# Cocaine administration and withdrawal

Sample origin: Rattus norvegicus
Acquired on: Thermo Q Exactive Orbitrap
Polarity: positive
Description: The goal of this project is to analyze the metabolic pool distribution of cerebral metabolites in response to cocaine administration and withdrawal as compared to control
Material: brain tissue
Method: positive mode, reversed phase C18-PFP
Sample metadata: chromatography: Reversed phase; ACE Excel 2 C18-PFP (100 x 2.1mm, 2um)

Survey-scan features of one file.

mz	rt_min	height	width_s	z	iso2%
313.1	6.24	2.9e4	11	-	-
235.1	6.24	2.5e4	20	-	-
155.1	6.25	1.2e5	10	-	-
300.4	6.25	8.9e4	2	-	-
101.2	6.25	8.5e4	3	-	-
314.1	6.25	7.7e4	16	-	-
218.1	6.25	3.5e4	19	-	-
432.9	6.25	2.6e4	7	-	-
212.0	6.26	7.4e4	9	-	-
105.1	6.26	7.0e4	5	-	-
274.8	6.26	5.3e4	18	-	-
261.0	6.26	4.0e4	4	-	-
313.9	6.26	3.1e4	5	-	-
319.9	6.26	2.8e4	8	-	-
318.8	6.27	5.2e4	3	-	-
104.3	6.27	5.2e4	9	-	-
254.1	6.27	3.1e4	6	-	-
320.7	6.27	2.7e4	7	-	-
231.0	6.27	2.7e4	10	-	-
291.0	6.27	2.5e4	4	-	-
208.8	6.28	1.1e5	3	-	-
305.9	6.28	3.3e4	7	-	-
318.1	6.28	3.2e4	11	-	-
285.0	6.28	3.1e4	9	-	-
304.0	6.28	3.1e4	9	-	-
286.9	6.28	2.9e4	9	-	-
290.0	6.28	2.9e4	11	-	-
306.9	6.28	2.8e4	6	-	-
322.0	6.28	2.7e4	5	-	-
95.6	6.28	1.1e5	8	-	-
172.2	6.28	8.6e4	5	-	-
220.1	6.28	5.3e4	9	-	-
202.0	6.28	4.4e4	44	-	-
216.2	6.28	4.0e4	10	-	-
267.9	6.28	3.8e4	6	-	-
299.9	6.28	3.6e4	12	-	-
308.9	6.28	3.4e4	9	-	-
272.1	6.28	3.3e4	3	-	-
236.1	6.28	2.7e4	12	-	-
189.0	6.28	2.7e4	8	-	-
233.1	6.28	2.6e4	16	-	-
116.2	6.29	1.1e5	8	-	-
279.0	6.29	3.9e4	14	-	-
281.0	6.29	3.6e4	9	-	-
84.2	6.29	2.9e4	10	-	-
284.1	6.29	2.8e4	3	-	-
252.1	6.29	2.6e4	10	-	-
247.0	6.29	2.6e4	9	-	-
239.1	6.29	2.5e4	28	-	-
295.8	6.30	5.0e4	5	-	-
286.1	6.30	3.5e4	10	-	-
266.0	6.30	3.1e4	9	-	-
221.2	6.30	3.8e4	10	-	-
123.2	6.30	3.8e4	12	-	-
280.0	6.30	3.8e4	10	-	-
297.9	6.30	3.2e4	14	-	-
219.0	6.30	3.1e4	18	-	-
302.8	6.30	3.0e4	9	-	-
225.0	6.30	2.9e4	14	-	-
295.0	6.31	9.7e4	3	-	-
311.4	6.31	3.7e4	4	-	-
262.0	6.31	3.2e4	11	-	-
309.8	6.31	2.9e4	10	-	-
301.8	6.31	2.8e4	11	-	-
214.0	6.31	2.6e4	13	-	-
224.0	6.32	5.7e4	13	-	-
193.3	6.32	5.5e4	7	-	-
296.9	6.32	4.4e4	8	-	-
223.1	6.32	4.8e4	34	-	-
294.0	6.32	3.5e4	8	-	-
246.0	6.32	3.4e4	6	-	-
259.9	6.32	3.2e4	24	-	-
275.9	6.35	2.6e4	6	-	-
210.9	6.38	5.6e4	26	-	-
205.0	6.38	5.3e4	16	-	-
128.2	6.38	3.5e4	17	-	-
212.0	6.44	3.5e4	7	-	-
209.2	6.47	6.5e4	15	-	-
212.0	6.58	2.7e4	9	-	-
96.2	6.75	2.6e4	4	-	-
